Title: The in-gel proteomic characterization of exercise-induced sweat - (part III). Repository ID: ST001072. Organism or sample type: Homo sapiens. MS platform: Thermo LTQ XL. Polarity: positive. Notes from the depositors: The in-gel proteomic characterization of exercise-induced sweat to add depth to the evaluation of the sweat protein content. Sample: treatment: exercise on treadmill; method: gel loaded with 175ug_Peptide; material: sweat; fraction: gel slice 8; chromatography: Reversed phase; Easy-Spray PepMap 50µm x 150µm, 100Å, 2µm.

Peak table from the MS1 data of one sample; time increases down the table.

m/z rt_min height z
371.945 5.62 3.7e2 -
367.837 5.64 6.4e2 -
412.850 5.64 4.8e2 -
430.838 5.74 6.5e2 -
375.854 5.74 5.7e2 -
374.840 5.74 4.5e2 -
1521.679 5.77 6.8e2 -
513.820 5.77 5.1e2 -
549.022 5.77 4.7e2 -
428.824 5.81 5.5e2 -
504.107 5.93 4.4e2 -
352.885 5.95 6.0e2 -
372.862 5.95 4.9e2 -
416.861 5.98 5.5e2 -
441.298 5.98 5.3e2 -
379.830 6.01 8.7e2 -
432.857 6.01 8.0e2 -
362.837 6.01 6.0e2 -
398.882 6.01 5.4e2 -
386.855 6.01 4.4e2 -
382.875 6.01 4.0e2 -
378.897 6.03 5.6e2 -
454.840 6.06 4.6e2 -
372.836 6.13 5.6e2 -
418.869 6.17 6.5e2 -
372.880 6.17 6.5e2 -
452.804 6.17 3.5e2 -
465.788 6.23 7.5e2 -
376.853 6.23 4.8e2 -
445.121 6.23 4.4e2 -
577.127 6.25 7.1e2 -
354.870 6.25 6.0e2 -
455.861 6.25 6.0e2 -
361.032 6.25 4.2e2 -
376.846 6.27 6.3e2 -
478.834 6.27 5.5e2 -
350.893 6.27 5.2e2 -
380.880 6.41 6.8e2 -
425.795 6.61 3.8e2 -
372.863 6.64 6.6e2 -
452.881 6.64 5.7e2 -
372.102 6.64 4.8e2 -
445.120 6.70 6.7e2 -
364.122 6.70 5.3e2 -
534.970 6.76 5.5e2 -
403.964 6.86 5.1e2 -
374.080 6.86 4.0e2 -
357.073 6.90 7.4e2 -
384.150 6.90 5.7e2 -
367.993 6.90 4.9e2 -
491.053 6.90 3.4e2 -
362.026 6.94 6.8e2 -
430.094 6.94 4.0e2 -
417.034 6.97 1.7e3 -
366.140 6.97 1.1e3 -
504.106 7.00 7.6e2 -
476.003 7.00 4.6e2 -
421.991 7.08 3.8e2 -
475.378 7.13 1.2e3 -
851.266 7.17 5.3e2 -
549.022 7.17 3.9e2 -
406.133 7.25 9.5e3 1
527.159 7.25 1.4e3 -
689.212 7.25 7.8e2 -
366.176 7.32 4.8e3 -
413.267 7.32 3.5e3 -
365.106 7.32 3.3e3 -
390.138 7.32 2.4e3 -
404.117 7.32 1.4e3 -
371.316 7.32 6.1e2 -
393.298 7.43 5.2e3 1
441.298 7.43 1.3e3 -
472.904 7.68 1.9e3 -
562.899 7.68 1.2e3 -
675.774 7.68 1.1e3 -
573.842 7.84 2.7e3 -
717.807 7.84 1.1e3 -
570.881 7.84 7.6e2 -
555.860 7.84 5.4e2 -
618.827 7.84 5.1e2 -
517.816 7.99 7.6e2 -
751.804 7.99 6.1e2 -
398.868 7.99 5.4e2 -
532.870 7.99 5.0e2 -
552.938 7.99 4.8e2 -
578.836 8.16 1.0e3 -
594.847 8.16 7.7e2 -
364.889 8.16 7.5e2 -
504.790 8.16 7.2e2 -
707.792 8.16 7.0e2 -
586.877 8.16 6.4e2 -
856.802 8.16 5.7e2 -
847.798 8.16 4.1e2 -
633.336 8.16 3.7e2 -
577.900 8.32 6.1e2 -
883.805 8.32 5.9e2 -
725.802 8.32 5.5e2 -
531.839 8.32 5.2e2 -
621.804 8.32 4.9e2 -
597.825 8.32 4.5e2 -
